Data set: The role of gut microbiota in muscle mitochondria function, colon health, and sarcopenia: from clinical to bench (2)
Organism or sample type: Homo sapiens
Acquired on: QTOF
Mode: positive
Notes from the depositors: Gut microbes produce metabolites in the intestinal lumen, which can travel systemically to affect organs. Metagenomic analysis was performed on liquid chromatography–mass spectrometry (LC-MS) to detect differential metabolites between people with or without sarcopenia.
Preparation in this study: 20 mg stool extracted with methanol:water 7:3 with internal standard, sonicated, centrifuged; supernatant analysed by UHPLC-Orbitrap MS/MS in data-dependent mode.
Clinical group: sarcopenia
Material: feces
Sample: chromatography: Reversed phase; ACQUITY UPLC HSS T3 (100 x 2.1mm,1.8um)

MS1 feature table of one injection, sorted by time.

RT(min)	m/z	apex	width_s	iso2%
0.88	381.037	1.0e3	2	-
0.88	198.089	7.1e2	2	-
0.89	397.015	1.3e3	2	-
0.89	91.005	1.2e3	6	-
0.89	334.978	1.1e3	2	-
0.89	130.012	9.9e2	6	-
0.89	116.977	8.3e2	5	-
0.89	319.001	8.2e2	3	-
0.89	187.112	7.5e2	3	-
0.89	129.514	7.2e2	6	-
0.89	82.997	7.1e2	6	-
0.89	274.967	6.4e2	3	-
0.89	333.017	6.3e2	12	-
0.89	412.991	6.3e2	2	-
0.89	243.017	5.8e2	5	-
0.89	131.129	5.6e2	2	-
0.89	122.500	5.3e2	5	-
0.89	278.953	4.8e2	2	-
0.89	81.991	4.6e2	6	-
0.89	383.035	3.9e2	2	-
0.89	256.965	3.9e2	3	-
0.89	74.479	3.7e2	6	-
0.90	103.124	1.1e3	3	-
0.90	90.507	9.6e2	6	-
0.90	74.983	8.3e2	6	-
0.90	180.981	8.2e2	11	-
0.90	200.150	6.9e2	2	-
0.90	156.149	5.6e2	3	-
0.90	83.493	4.8e2	5	-
0.90	112.086	4.0e2	3	-
0.91	171.150	1.2e3	4	-
0.91	200.176	8.7e2	3	-
0.91	158.166	4.3e2	3	-
0.91	196.957	3.6e2	5	-
0.92	122.003	3.6e2	4	-
0.92	98.993	8.9e2	12	-
0.92	168.113	5.8e2	2	-
0.92	162.147	5.4e2	2	-
0.92	273.145	5.0e2	2	-
0.92	138.000	4.7e2	12	-
0.92	102.969	3.0e2	3	-
0.93	157.097	9.2e2	3	-
0.93	178.986	8.6e2	11	-
0.93	225.123	7.3e2	3	-
0.93	98.497	5.6e2	11	-
0.93	203.150	5.1e2	2	-
0.93	303.156	4.8e2	4	-
0.93	147.115	4.1e2	14	-
0.94	102.092	1.1e3	6	-
0.94	152.071	8.1e2	2	-
0.94	137.045	7.1e2	5	-
0.94	78.035	6.6e2	3	-
0.94	169.097	6.6e2	2	-
0.94	351.975	4.2e2	3	-
0.94	137.504	3.3e2	5	-
0.94	256.082	2.6e2	2	-
0.95	187.108	1.0e3	3	-
0.95	194.961	9.4e2	8	-
0.95	259.139	8.1e2	5	-
0.95	189.123	6.4e2	3	-
0.95	229.155	5.9e2	3	-
0.95	179.964	5.4e2	13	-
0.95	150.059	3.9e2	9	-
0.96	240.123	1.3e3	2	-
0.96	238.155	1.0e3	2	-
0.96	229.128	9.3e2	3	-
0.96	159.149	8.9e2	2	-
0.96	212.128	8.7e2	2	-
0.96	131.118	8.2e2	2	-
0.96	51.477	6.8e2	13	-
0.96	168.102	5.9e2	2	-
0.96	242.000	5.6e2	5	-
0.96	136.076	4.7e2	3	-
0.96	85.064	4.5e2	4	-
0.97	227.139	1.2e3	3	-
0.97	114.092	9.7e2	2	-
0.97	144.988	9.4e2	9	-
0.97	165.103	8.2e2	2	-
0.97	182.081	6.7e2	9	-
0.97	135.092	3.6e2	3	-
0.97	171.113	1.4e3	3	-
0.97	182.164	9.0e2	4	-
0.97	65.994	6.5e2	12	-
0.97	201.160	4.6e2	3	-
0.97	130.050	3.4e2	5	-
0.98	105.982	1.1e3	9	-
0.98	83.050	1.0e3	4	-
0.98	209.964	7.4e2	10	-
0.98	329.989	7.3e2	10	-
0.99	81.045	1.1e3	3	-
0.99	291.228	6.5e2	2	-
0.99	249.979	3.7e2	5	-
1.00	182.116	1.1e3	3	-
1.00	198.089	5.2e2	2	-
1.00	288.203	3.8e2	2	-
1.01	61.012	1.1e3	12	-
1.01	265.111	1.1e3	3	-
1.01	122.072	1.0e3	3	-
1.01	154.097	7.5e2	5	-
1.01	144.048	4.3e2	2	-
